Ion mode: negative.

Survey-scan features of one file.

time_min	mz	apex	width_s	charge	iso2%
4.73	115.923	2.0e1	7	-	-
4.73	779.283	1.3e1	5	-	-
4.73	488.125	1.0e1	5	-	-
4.73	860.246	8.1e0	4	-	-
4.73	943.296	3.0e0	4	-	-
4.74	146.940	1.2e1	8	-	-
4.74	101.026	1.1e1	4	-	-
4.75	581.195	6.1e0	3	-	-
4.75	112.988	6.1e0	2	-	-
4.76	718.282	1.8e1	5	-	-
4.77	823.304	8.1e0	4	-	-
4.77	1029.237	8.1e0	6	-	-
4.78	649.182	3.7e1	4	-	-
4.78	371.118	2.2e1	3	-	-
4.78	1027.260	8.1e0	5	-	-
4.78	123.908	5.1e0	6	-	-
4.79	474.150	3.6e1	4	-	-
4.80	604.057	4.1e1	3	1	-
4.80	595.206	2.0e1	4	-	-
4.81	225.114	2.6e1	4	-	-
4.81	183.020	1.4e1	8	-	-
4.82	754.233	3.9e1	5	-	-
4.82	506.124	1.6e1	5	-	-
4.82	103.924	1.3e1	4	-	-
4.82	677.249	4.1e0	4	-	-
4.83	665.660	1.4e1	4	-	-
4.83	807.258	1.3e1	4	-	-
4.83	117.927	1.0e1	6	-	-
4.84	665.171	2.8e1	5	-	-
4.84	755.216	1.4e1	3	-	-
4.84	346.120	8.1e0	3	-	-
4.85	966.338	1.1e1	3	-	-
4.86	1376.351	1.6e1	5	1	-
4.87	199.101	1.8e1	3	-	-
4.88	195.062	3.1e1	3	-	-
4.88	394.008	1.9e1	3	-	-
4.88	889.315	1.2e1	5	-	-
4.89	423.002	3.8e1	7	-	-
4.90	1806.230	4.5e1	3	-	-
4.90	371.067	4.4e1	3	-	-
4.90	387.058	2.6e1	3	-	-
4.90	706.112	1.4e1	6	-	-
4.90	807.305	4.5e1	4	-	-
4.90	1355.300	4.4e1	3	-	-
4.90	455.037	4.1e1	9	-	-
4.90	749.077	3.6e1	4	-	-
4.90	804.040	3.3e1	4	1	-
4.90	1068.147	2.9e1	3	-	-
4.90	696.142	2.8e1	4	-	-
4.90	153.054	2.3e1	4	-	-
4.90	763.042	1.5e1	4	-	-
4.90	1088.141	1.1e1	3	-	-
4.91	463.932	3.6e1	3	-	-
4.91	433.115	2.8e1	3	-	-
4.91	765.068	2.7e1	6	-	-
4.91	135.046	1.9e1	6	-	-
4.91	1092.130	1.4e1	5	-	-
4.91	442.996	1.3e1	7	-	-
4.91	709.137	1.1e1	5	-	-
4.92	777.061	3.8e1	6	-	-
4.92	699.126	3.4e1	3	1	-
4.92	203.072	3.4e1	4	-	-
4.92	477.066	2.8e1	5	-	-
4.92	437.995	2.8e1	4	-	-
4.92	1809.230	2.6e1	3	-	-
4.92	595.135	2.6e1	3	-	-
4.92	1097.124	2.3e1	5	-	-
4.92	808.319	2.2e1	4	-	-
4.92	121.030	1.5e1	8	-	-
4.92	358.142	1.5e1	4	-	-
4.93	832.984	3.1e1	4	-	-
4.93	115.921	2.2e1	9	-	-
4.93	710.123	1.2e1	5	-	-
4.94	705.105	3.7e1	3	-	-
4.94	917.242	2.8e1	3	-	-
4.94	850.009	1.5e1	2	-	-
4.94	100.932	1.1e1	3	-	-
4.95	490.952	9.1e0	5	-	-
4.96	465.930	2.4e1	3	-	-
4.96	482.992	1.8e1	7	-	-
4.96	823.294	1.6e1	6	-	-
4.96	463.118	1.5e1	4	-	-
4.96	754.218	1.2e1	4	-	-
4.96	829.004	1.2e1	4	-	-
4.96	117.930	1.1e1	4	-	-
4.96	667.145	1.0e1	5	-	-
4.96	800.022	9.9e0	4	-	-
4.97	1129.073	2.2e1	4	1	-
4.97	858.985	1.6e1	3	-	-
4.97	727.116	1.3e1	5	-	-
4.97	1111.063	1.3e1	3	-	-
4.97	754.047	1.2e1	4	-	-
4.97	102.945	1.0e1	8	-	-
4.98	143.952	4.4e1	4	-	-
4.98	785.991	4.2e1	5	-	-
4.98	533.170	3.9e1	5	-	-
4.98	231.933	3.5e1	4	-	-
4.98	719.069	2.4e1	3	-	-
4.98	780.036	2.2e1	3	-	-
4.98	434.006	1.5e1	4	-	-
4.99	392.999	4.5e1	4	-	-
4.99	1125.054	4.2e1	4	-	-
4.99	137.009	3.6e1	15	-	-
4.99	617.041	3.0e1	4	-	-
4.99	1097.095	1.7e1	4	-	-
4.99	423.971	1.3e1	3	-	-
4.99	615.205	1.0e1	4	-	-
4.99	153.051	9.1e0	5	-	-
5.00	729.076	4.0e1	3	-	-
5.00	504.161	1.2e1	6	-	-
5.01	447.132	2.1e1	5	-	-
5.01	554.913	1.8e1	7	-	-
5.01	696.165	1.4e1	5	-	-
5.01	227.941	1.4e1	4	-	-
5.01	620.159	1.1e1	3	-	-
5.01	238.047	9.1e0	3	-	-
5.01	114.934	7.3e0	5	-	-
5.01	203.940	1.1e1	3	-	-
5.02	524.997	1.4e1	6	-	-
5.02	537.319	7.1e0	4	-	-
5.03	103.919	8.4e0	8	-	-
5.05	615.231	1.6e1	4	-	-
5.05	716.254	1.6e1	2	-	-
5.06	151.037	9.1e0	5	-	-
5.07	498.171	3.3e1	3	-	-
5.07	174.877	1.2e1	5	-	-
5.07	262.855	8.0e0	3	-	-
5.08	160.894	5.1e0	5	-	-
5.10	341.110	7.1e0	4	-	-
5.10	982.339	4.1e0	4	-	-
5.11	119.049	3.4e1	5	-	-
5.11	561.113	1.8e1	4	-	-
5.11	218.865	6.1e0	4	-	-
5.12	701.093	1.2e1	3	-	-
5.12	358.030	9.1e0	6	-	-
5.12	591.164	3.1e1	5	-	-
5.12	711.153	1.1e1	4	-	-
5.12	178.977	4.1e0	4	-	-
5.13	532.101	2.1e1	5	-	-
5.13	203.072	9.1e0	5	-	-
5.14	163.043	1.3e1	6	-	-
5.14	206.976	1.2e1	6	-	-
5.14	190.926	7.2e0	4	-	-
5.15	611.113	2.2e1	4	-	-
5.15	517.133	1.5e1	3	1	-
5.16	137.008	3.9e1	6	-	-
5.16	189.020	5.1e0	3	-	-
5.17	114.943	8.4e0	4	-	-
5.18	802.241	5.1e0	2	-	-
5.18	101.949	4.1e0	5	-	-
5.18	519.162	4.1e0	4	-	-
5.18	100.935	1.1e1	4	-	-
5.19	180.896	4.1e0	5	-	-
5.19	853.306	3.0e0	5	-	-
5.20	753.224	2.5e1	8	-	-
5.20	579.344	1.0e1	4	-	-
5.20	577.324	9.1e0	4	-	-
5.21	537.327	1.8e1	5	-	-
5.21	134.991	1.1e1	5	-	-
5.22	162.894	5.1e0	7	-	-
5.23	102.950	2.5e1	13	-	-
5.23	103.920	1.4e1	7	-	-
5.23	710.195	4.1e0	5	-	-
5.23	178.980	8.7e0	5	-	-
5.24	790.240	2.6e1	2	-	-
5.24	183.019	1.7e1	4	-	-
5.24	162.983	1.1e1	18	-	-
5.26	121.031	3.5e1	3	-	-
5.26	100.931	1.0e1	11	-	-
5.26	808.311	9.1e0	6	-	-
5.27	119.048	7.1e0	4	-	-
5.28	731.053	2.2e1	3	-	-
5.28	793.323	1.3e1	4	-	-
5.28	145.932	9.1e0	3	-	-
5.28	842.133	6.1e0	4	-	-
5.29	623.161	3.6e1	4	-	-
5.29	546.077	5.1e0	5	-	-
5.29	114.937	5.1e0	3	-	-
5.29	708.098	5.1e0	4	-	-
5.29	745.309	2.9e1	6	-	-
5.29	753.236	2.8e1	4	-	-
5.29	532.084	2.0e1	5	-	-
5.29	164.048	1.3e1	2	-	-
5.29	146.937	1.3e1	4	-	-
5.29	174.879	8.6e0	3	-	-
5.30	385.137	2.3e1	6	-	-
5.30	503.154	9.1e0	4	-	-
5.31	427.095	1.6e1	4	-	-
5.31	195.066	1.0e1	4	-	-
5.31	807.334	9.1e0	4	-	-
5.31	760.251	7.1e0	5	-	-
5.33	146.942	1.6e1	9	-	-
5.33	229.030	3.0e0	4	-	-
5.34	415.202	2.3e1	4	-	-
5.34	514.127	1.6e1	4	-	-
5.34	270.859	6.2e0	4	-	-
5.34	558.223	2.7e1	5	-	-
5.34	743.282	5.1e0	4	-	-
5.35	761.273	2.8e1	4	-	-
5.35	206.971	2.0e1	5	-	-
